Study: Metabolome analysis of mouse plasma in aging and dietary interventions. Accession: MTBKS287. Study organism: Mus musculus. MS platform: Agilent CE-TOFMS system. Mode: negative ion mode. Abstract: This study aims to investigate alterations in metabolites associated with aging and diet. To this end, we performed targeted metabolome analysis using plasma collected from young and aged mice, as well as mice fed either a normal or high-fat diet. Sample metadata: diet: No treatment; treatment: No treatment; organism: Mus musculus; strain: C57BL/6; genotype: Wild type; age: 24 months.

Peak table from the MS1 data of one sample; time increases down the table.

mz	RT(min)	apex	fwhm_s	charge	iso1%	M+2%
92.291	18.06	3.4e3	5	-	-	-
60.926	18.06	2.5e3	5	-	-	-
61.874	18.06	1.3e3	7	-	-	-
121.919	18.06	1.3e3	8	-	-	-
118.053	18.07	1.9e3	7	-	-	-
118.489	18.07	1.8e3	5	-	-	-
61.828	18.07	1.5e3	5	-	-	-
61.481	18.08	1.9e3	5	-	-	-
121.573	18.08	1.7e3	5	-	-	-
682.029	18.08	1.4e3	7	-	-	-
61.385	18.10	1.9e3	4	-	-	-
120.318	18.11	5.0e3	9	-	-	-
121.316	18.11	2.3e3	6	-	-	-
121.444	18.11	1.8e3	10	-	-	-
120.421	18.12	4.2e3	4	-	-	-
124.035	18.12	2.0e3	47	-	-	-
94.991	18.12	1.9e3	35	-	-	-
92.246	18.13	3.9e3	9	-	-	-
61.586	18.14	1.6e3	8	-	-	-
77.022	18.14	1.5e3	12	-	-	-
122.092	18.14	1.4e3	5	-	-	-
120.172	18.16	7.2e3	10	-	-	-
134.047	18.16	2.6e3	5	-	-	-
60.436	18.17	4.2e3	5	-	-	-
60.328	18.18	5.1e3	7	-	-	-
60.473	18.18	4.0e3	7	-	-	-
60.509	18.18	4.0e3	6	-	-	-
120.613	18.18	3.4e3	3	-	-	-
344.977	18.18	1.6e3	35	-	-	-
60.849	18.20	2.7e3	6	-	-	-
58.820	18.21	4.0e3	5	-	-	-
92.592	18.21	1.7e3	5	-	-	-
123.992	18.22	1.8e3	65	-	-	-
121.496	18.22	1.7e3	7	-	-	-
120.919	18.23	2.4e3	6	-	-	-
121.226	18.23	2.3e3	3	-	-	-
61.609	18.24	1.6e3	6	-	-	-
120.274	18.25	5.5e3	7	-	-	-
61.957	18.25	1.4e3	7	-	-	-
61.467	18.27	1.8e3	5	-	-	-
